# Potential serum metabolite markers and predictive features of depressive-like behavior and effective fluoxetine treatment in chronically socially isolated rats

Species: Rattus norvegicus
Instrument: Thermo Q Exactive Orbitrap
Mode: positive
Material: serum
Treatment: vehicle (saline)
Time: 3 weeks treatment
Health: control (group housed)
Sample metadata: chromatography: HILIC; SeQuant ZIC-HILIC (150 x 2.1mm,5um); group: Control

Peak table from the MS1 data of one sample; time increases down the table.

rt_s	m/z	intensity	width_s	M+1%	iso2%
1030	137.1070	3.5e4	119	-	-
1030	117.0659	2.6e4	26	-	-
1030	127.0499	2.4e4	452	-	-
1033	104.1067	1.7e6	53	-	-
1033	144.9818	5.6e5	43	-	-
1033	150.0580	1.2e5	191	-	-
1033	153.0105	7.0e4	20	-	-
1033	279.2016	6.9e4	17	-	-
1033	103.0864	4.3e4	162	-	-
1033	139.0863	3.7e4	79	-	-
1033	137.9870	3.6e4	43	-	-
1033	187.1074	3.1e4	116	-	-
1033	128.9505	3.1e4	63	-	-
1036	90.0548	1.3e6	109	-	-
1036	265.1862	1.1e6	13	10	-
1036	164.0735	8.6e5	13	8	-
1036	177.0606	6.6e5	17	-	-
1036	144.1380	4.7e5	13	-	-
1036	155.0787	4.4e5	13	-	-
1036	233.0213	2.1e5	13	-	-
1036	319.1053	1.4e5	13	-	-
1036	331.1317	1.3e5	17	-	-
1036	97.0758	1.3e5	60	-	-
1036	117.0674	8.6e4	10	-	-
1036	309.1505	7.6e4	13	-	-
1036	157.0969	7.1e4	46	-	-
1036	123.0912	6.2e4	56	-	-
1036	128.1430	5.8e4	10	-	-
1036	211.1414	5.6e4	17	-	-
1036	168.0764	4.2e4	142	-	-
1036	217.1041	4.2e4	214	-	-
1036	167.0892	3.5e4	46	-	-
1036	163.1154	2.9e4	135	-	-
1036	151.0862	2.8e4	300	-	-
1036	160.0753	2.8e4	96	-	-
1036	98.0962	2.4e4	46	-	-
1036	124.0823	2.2e4	33	-	-
1036	129.1043	2.2e4	46	-	-
1040	133.1049	1.0e5	171	-	-
1040	195.9930	4.5e4	23	-	-
1040	195.0051	4.0e4	30	-	-
1040	72.0443	2.7e4	472	-	-
1040	152.9944	2.5e4	30	-	-
1043	244.1285	3.3e5	20	-	-
1043	164.0915	7.1e4	99	-	-
1043	83.0806	4.7e4	43	-	-
1043	112.1118	2.8e4	40	-	-
1043	238.0814	2.5e4	63	-	-
1043	277.2000	2.3e4	102	-	-
1046	118.0860	1.6e6	33	-	-
1046	130.1588	5.1e5	56	-	-
1046	136.0867	2.8e4	26	-	-
1050	132.1016	1.3e6	122	-	-
1050	213.0976	4.8e4	17	-	-
1050	112.0992	3.8e4	16	-	-
1050	87.0996	2.3e4	224	-	-
1050	232.1174	2.3e4	109	-	-
1050	811.5999	2.2e4	23	-	-
1053	83.0634	3.1e5	36	-	-
1053	191.0762	1.4e5	43	-	-
1053	195.1600	1.0e5	17	-	-
1053	246.1328	5.4e4	119	-	-
1056	260.1708	2.9e4	23	-	-
1056	100.0718	2.7e4	40	-	-
1063	144.9818	6.5e5	33	-	-
1063	170.1648	4.0e5	17	-	-
1063	163.1073	3.8e5	17	-	-
1063	112.0391	2.2e4	198	-	-
1066	104.1067	1.7e6	20	-	-
1066	84.0572	3.6e5	23	-	-
1066	88.0391	3.1e5	53	-	-
1066	145.0968	5.6e4	26	-	-
1066	88.0504	4.0e4	581	-	-
1066	154.0859	3.8e4	244	-	-
1066	202.1069	2.8e4	237	-	-
1066	241.0814	2.7e4	171	-	-
1066	299.1819	2.4e4	244	-	-
1066	520.3089	2.3e4	13	-	-
1073	151.6253	6.0e5	17	16	-
1073	246.1554	5.3e4	13	-	-
1076	144.9818	7.0e5	43	-	-
1076	189.1342	3.5e5	13	-	-
1076	295.1492	2.2e5	27	-	-
1076	110.0198	1.3e5	13	-	-
1076	186.9806	5.6e4	20	-	-
1076	100.0721	5.2e4	73	-	-
1076	209.9456	3.5e4	135	-	-
1076	152.9946	2.5e4	13	-	-
1080	317.1311	3.3e4	26	-	-
1083	100.0785	2.8e4	63	-	-
1083	164.0665	2.6e4	105	-	-
1083	238.0823	2.6e4	23	-	-
1086	118.0860	1.6e6	27	-	-
1086	331.1466	1.3e6	13	12	-
1086	232.1399	8.5e5	13	-	-
1086	291.1542	7.3e5	17	13	-
1086	84.0572	3.8e5	27	-	-
1086	353.1284	2.0e5	17	-	-
1086	317.1789	1.6e5	17	-	-
1086	276.1658	1.3e5	13	-	-
1086	273.1437	1.3e5	17	-	-
1086	189.1230	7.7e4	13	-	-
1086	152.0702	6.9e4	614	-	-
1086	129.0737	5.5e4	145	-	-
1086	250.1769	5.5e4	132	-	-
1086	136.0479	3.5e4	76	-	-
1086	215.1248	3.1e4	257	-	-
1086	77.0911	2.6e4	247	-	-
1086	171.1124	2.2e4	119	-	-
1089	146.1648	1.3e5	198	-	-
1089	189.0729	7.8e4	119	-	-
1089	143.1176	5.7e4	482	-	-
1089	140.0703	3.3e4	247	-	-
1093	104.1068	1.8e6	27	-	-
1093	139.0975	6.6e5	17	5	9
1093	122.0710	6.2e4	26	-	-
1093	195.0568	2.2e4	23	-	-
1096	60.0558	3.6e5	43	-	-
1096	134.0809	2.3e4	353	-	-
1099	104.0704	3.0e5	46	5	-
1099	141.1131	2.8e5	13	-	-
1103	325.1595	5.8e4	10	-	-
1106	90.0912	7.9e5	70	-	-
1106	72.0807	3.8e5	93	-	-
1106	114.0911	2.8e5	46	-	-
1106	248.1596	9.0e4	13	-	-
1106	77.0699	3.4e4	485	-	-
1106	235.0892	3.1e4	181	-	-
1106	149.0707	3.1e4	250	-	-
1106	102.0336	2.6e4	83	-	-
1109	118.0860	1.7e6	16	-	-
1109	88.0755	1.1e6	204	-	-
1109	206.1515	7.0e5	20	23	-
1109	128.0703	6.0e5	43	-	-
1109	130.1588	6.0e5	49	-	-
1109	166.0414	5.8e5	931	-	-
1109	146.0808	3.5e5	36	-	-
1109	60.0558	3.5e5	145	-	-
1109	76.0392	2.4e5	16	-	-
1109	168.0384	1.8e5	636	8	-
1109	110.0598	1.3e5	695	-	-
1109	240.1055	1.1e5	630	-	-
1109	161.1280	1.1e5	17	-	-
1109	158.9637	7.5e4	132	-	-
1109	239.0967	6.3e4	250	-	-
1109	158.1536	3.2e4	293	-	-
1109	170.1171	2.8e4	214	-	-
1109	205.0410	2.8e4	287	-	-
1109	174.0814	2.6e4	109	-	-
1109	202.1222	2.6e4	521	-	-
1109	632.8144	2.4e4	119	-	-
1113	238.1087	7.3e4	26	-	-
1113	127.0863	3.4e4	237	-	-
1113	168.0651	3.1e4	478	-	-
1113	354.3354	2.2e4	86	-	-
1116	84.0572	3.8e5	30	-	-
1116	91.0945	3.9e4	764	-	-
1116	128.0617	3.3e4	240	-	-
1116	394.2996	2.6e4	125	-	-
1119	118.0860	1.7e6	26	-	-
1119	144.9818	6.6e5	20	-	-
1119	156.1492	2.7e5	16	-	-
1119	142.1224	7.3e4	465	-	-
1119	172.1441	4.8e4	26	-	-
1119	184.1441	2.5e4	164	-	-
1123	130.1337	4.6e5	16	-	-
1123	113.1071	9.6e4	20	-	-
1123	85.0759	2.2e4	175	-	-
1126	165.0276	2.3e4	161	-	-
1126	138.0659	2.2e4	93	-	-
1129	126.1023	7.3e5	13	5	-
1129	72.0807	4.1e5	148	-	-
1129	117.1384	2.8e5	33	8	-
1129	109.0758	1.7e5	20	-	-
1129	173.1156	3.7e4	13	-	-
1129	216.9223	3.5e4	115	-	-
1129	100.0788	3.1e4	36	-	-
1129	180.1015	2.6e4	164	-	-
1132	104.0704	2.9e5	23	-	-
1132	141.1131	2.8e5	20	-	-
1132	120.0653	2.3e5	39	-	-
1132	76.0392	2.2e5	36	-	-
1132	135.0025	1.5e5	109	-	-
1132	270.9768	3.6e4	53	-	-
1132	164.9202	2.6e4	128	-	-
1132	174.1121	2.4e4	247	-	-
1132	121.9741	2.2e4	33	-	-
1139	227.0834	9.0e4	230	-	-
1139	107.9666	5.5e4	99	-	-
1139	83.0803	4.2e4	79	-	-
1139	126.1275	2.8e4	76	-	-
1142	125.0150	6.5e5	754	-	-
1142	104.0703	2.8e5	20	-	-
1142	127.0120	2.0e5	829	-	-
1142	252.1256	6.4e4	16	-	-
1142	89.0789	5.8e4	554	-	-
1142	167.0448	5.5e4	500	-	-
1142	143.1539	4.5e4	16	-	-
1142	256.1748	2.9e4	224	-	-
1142	224.0648	2.8e4	207	-	-
1145	874.1951	2.1e5	23	-	-
1145	317.2173	8.7e4	20	-	-
1149	874.4456	5.2e5	23	63	-
1149	128.0703	4.9e5	16	-	-
1149	874.6964	4.9e5	23	8	-
1149	875.1975	2.0e5	23	-	-
1149	238.0888	1.2e5	46	-	-
1149	226.9509	8.2e4	184	-	-
1149	879.9415	6.1e4	16	89	-
1149	275.1706	5.0e4	13	-	-
1149	879.6889	3.6e4	29	170	-
1149	206.0727	3.1e4	214	-	-
1149	150.0910	2.4e4	221	-	-
1152	104.1067	1.8e6	33	-	-
1152	188.1753	1.1e6	13	9	-
1152	207.0566	8.7e5	876	-	-
1152	130.0860	4.7e5	29	-	-
1152	171.1488	4.3e5	627	10	-
1152	209.0537	2.5e5	918	-	-
1152	90.9765	1.6e5	326	-	-
1152	125.1071	1.3e5	734	-	-
1152	238.0862	8.9e4	221	-	-
1152	126.0183	5.4e4	576	-	-
1152	138.0546	4.1e4	442	-	-
1152	238.0824	3.8e4	39	-	-
1152	152.0257	3.6e4	158	-	-
1152	152.1067	2.6e4	350	-	-
1152	192.1015	2.2e4	247	-	-
1155	174.1596	3.4e4	26	-	-
1159	80.9478	6.4e4	148	-	-
1165	148.0965	3.7e4	224	-	-
1168	96.0442	1.4e5	590	-	-
1168	252.1254	4.9e4	13	-	-
1168	132.9869	2.7e4	92	-	-
1172	120.0653	2.0e5	158	-	-
1172	100.0787	2.9e4	66	-	-
1172	154.0970	2.2e4	29	-	-
1175	90.0911	8.5e5	125	-	-
1175	128.0703	4.8e5	66	-	-
1175	130.0860	4.7e5	72	-	-
1175	84.0572	4.6e5	102	-	-
1175	83.0577	3.7e5	53	7	-
1175	146.0808	3.1e5	26	-	-
1175	141.1131	3.0e5	36	-	-
1175	104.0704	2.9e5	26	6	-
1175	102.0547	2.8e5	151	-	-
1175	151.0962	2.3e5	587	-	-
1175	208.0600	1.0e5	642	-	-
1175	222.0674	6.9e4	432	-	-
1175	131.1288	6.0e4	13	-	-
1175	221.0915	2.7e4	165	-	-
1175	187.1072	2.7e4	23	-	-
1175	269.2101	2.6e4	89	-	-
1175	121.0645	2.3e4	122	-	-
1175	193.1429	2.3e4	23	-	-
1178	132.1016	1.1e6	49	-	-
1178	197.0003	1.0e6	13	6	-
1178	144.9818	9.2e5	66	-	-
1178	130.1587	5.7e5	52	-	-
1178	138.9949	3.0e5	13	-	-
1178	215.0346	2.5e5	20	-	-
1178	61.0285	2.0e5	148	-	-
1178	168.1226	1.5e5	531	-	-
1178	110.0198	1.2e5	13	-	-
1178	180.9892	1.1e5	13	-	-
1178	217.0327	1.1e5	20	-	-
1178	141.9578	8.9e4	13	-	-
1178	83.0514	8.1e4	16	-	-
1178	155.9735	7.5e4	13	-	-
1178	153.0105	7.4e4	13	-	-
1178	195.0050	6.4e4	13	-	-
1178	201.9904	5.1e4	142	-	-
1178	354.9305	4.8e4	13	-	-
1178	156.1380	4.2e4	455	-	-
1178	137.9870	3.9e4	46	-	-
1178	161.1280	3.4e4	23	-	-
1178	213.9824	3.3e4	95	-	-
1178	123.0912	3.1e4	53	-	-
1178	147.0760	2.3e4	43	-	-
1178	256.2625	2.2e4	92	-	-
1178	83.0443	2.2e4	39	-	-
1181	136.0866	2.1e5	16	-	-
1181	285.0874	1.4e5	13	-	-
1181	96.0572	4.2e4	30	-	-
1185	104.1067	1.8e6	16	-	-
1185	113.0837	3.8e5	16	-	-
1185	112.0824	2.2e5	16	-	-
1185	112.0908	2.2e5	16	-	-
1185	112.0921	9.0e4	13	-	-
1185	134.0685	5.8e4	16	-	-
1185	68.0495	4.5e4	20	-	-
1185	238.1149	3.4e4	224	-	-
1188	188.1753	1.3e6	16	9	-
1188	104.0704	2.7e5	89	-	-
1188	238.1113	8.7e4	386	-	-
1188	153.1019	3.1e4	178	-	-
1188	170.1284	2.9e4	369	-	-
1188	151.0305	2.7e4	221	-	-
1188	177.0462	2.5e4	297	-	-
1188	138.0659	2.3e4	33	-	-
1188	133.0856	2.3e4	290	-	-
1191	103.1227	1.6e5	17	-	-
1191	83.0806	3.3e4	69	-	-
1191	122.0598	2.5e4	313	-	-
1191	145.0492	2.2e4	135	-	-
1195	167.0037	3.2e4	30	-	-
1198	122.5468	2.7e5	13	-	-
1198	110.0198	1.1e5	13	-	-
1198	312.9419	5.6e4	40	-	-
1198	195.9930	4.8e4	10	-	-
1198	157.0056	4.7e4	49	-	-
1198	167.9980	2.9e4	20	-	-
1201	118.0860	1.5e6	36	-	-
1201	64.0158	7.6e5	40	-	-
1201	130.1587	5.3e5	40	-	-
1201	146.0808	2.4e5	105	-	-
1201	159.1488	2.1e5	16	-	-
1201	140.0012	2.0e5	40	-	-
1201	186.0070	8.1e4	43	-	-
1201	167.0188	4.6e4	46	-	-
1201	184.0025	2.9e4	53	-	-
1201	370.9561	2.9e4	46	-	-
1201	134.0710	2.5e4	99	-	-
1205	139.0176	1.7e6	40	4	-
1205	125.9857	7.5e5	40	4	-
1205	144.9818	5.7e5	13	-	-
1205	122.5469	3.2e5	33	-	-
1205	102.0336	3.2e5	43	-	-
1205	60.0445	2.8e5	323	-	-
1205	141.1131	2.7e5	30	-	-
1205	97.9910	2.3e5	33	-	-
1205	171.0052	2.1e5	40	-	-
1205	227.0333	1.9e5	40	8	-
1205	186.0182	1.9e5	56	-	-
1205	255.9432	7.5e4	26	-	-
1205	84.9591	6.7e4	36	-	-
1205	222.0853	5.1e4	273	-	-
1205	299.9694	4.6e4	30	-	-
1205	200.0225	4.4e4	23	-	-
1205	123.0486	4.3e4	33	-	-
1205	310.9852	4.2e4	30	-	-
1205	143.0105	3.9e4	30	-	-
1205	241.0489	3.5e4	43	-	-
1205	175.0023	2.7e4	36	-	-
1205	269.9590	2.6e4	20	-	-
1205	323.9305	2.5e4	20	-	-
1205	170.0920	2.2e4	132	-	-
1208	222.0544	2.4e5	40	9	-
1208	180.0440	2.3e5	43	-	-
1208	193.9733	1.5e5	59	-	-
1208	296.9697	1.4e5	26	-	-
1208	213.0177	1.0e5	43	-	-
1208	174.1597	9.5e4	23	-	-
1208	129.1383	8.2e4	20	-	-
1208	185.0233	7.5e4	40	-	-
1208	340.9958	5.0e4	43	-	-
1208	220.9341	5.0e4	92	-	-
1208	227.0444	4.9e4	59	-	-
1208	212.0317	4.7e4	40	-	-
1208	83.0403	4.4e4	26	-	-
1208	200.0338	3.9e4	56	-	-
1208	225.0289	3.8e4	59	-	-
1208	326.9300	3.5e4	30	-	-
1208	102.5353	3.3e4	40	-	-
1208	167.0220	2.6e4	33	-	-
1208	112.1118	2.2e4	30	-	-
1211	168.0098	7.3e4	36	-	-
1211	143.9965	5.4e4	33	-	-
1211	142.0972	4.4e4	16	-	-
1211	157.1332	2.8e4	43	-	-
1211	154.0046	2.2e4	40	-	-
1214	167.0066	6.4e4	26	-	-
1214	98.9747	2.4e4	36	-	-
1218	81.5201	2.7e4	33	-	-
1224	132.1016	8.6e5	129	-	-
1224	123.0550	7.4e5	401	-	-
1224	88.0391	3.2e5	316	-	-
1224	114.0911	2.9e5	122	-	-
1224	103.1227	1.7e5	16	-	-
1224	189.0729	8.1e4	79	-	-
1224	136.0479	3.4e4	86	-	-
1224	141.0655	3.4e4	247	-	-
1224	216.1224	3.4e4	234	-	-
1224	226.1642	2.9e4	247	-	-
1224	496.3383	2.6e4	53	-	-
1224	226.0893	2.5e4	56	-	-
1224	193.1431	2.3e4	69	-	-
1228	64.0158	8.6e5	13	-	-
1228	102.0547	2.8e5	40	-	-
1228	391.2831	6.3e4	406	-	-
1228	160.1805	5.2e4	214	-	-
1228	207.9888	4.0e4	76	-	-
1228	264.9600	3.9e4	86	-	-
1228	196.1256	3.5e4	247	-	-
1228	137.0706	3.1e4	247	-	-
1228	332.9471	2.4e4	82	-	-
1228	237.9992	2.4e4	53	-	-
1228	288.9209	2.2e4	49	-	-
1231	105.0422	7.6e5	20	-	-
1231	172.1327	2.3e4	281	-	-
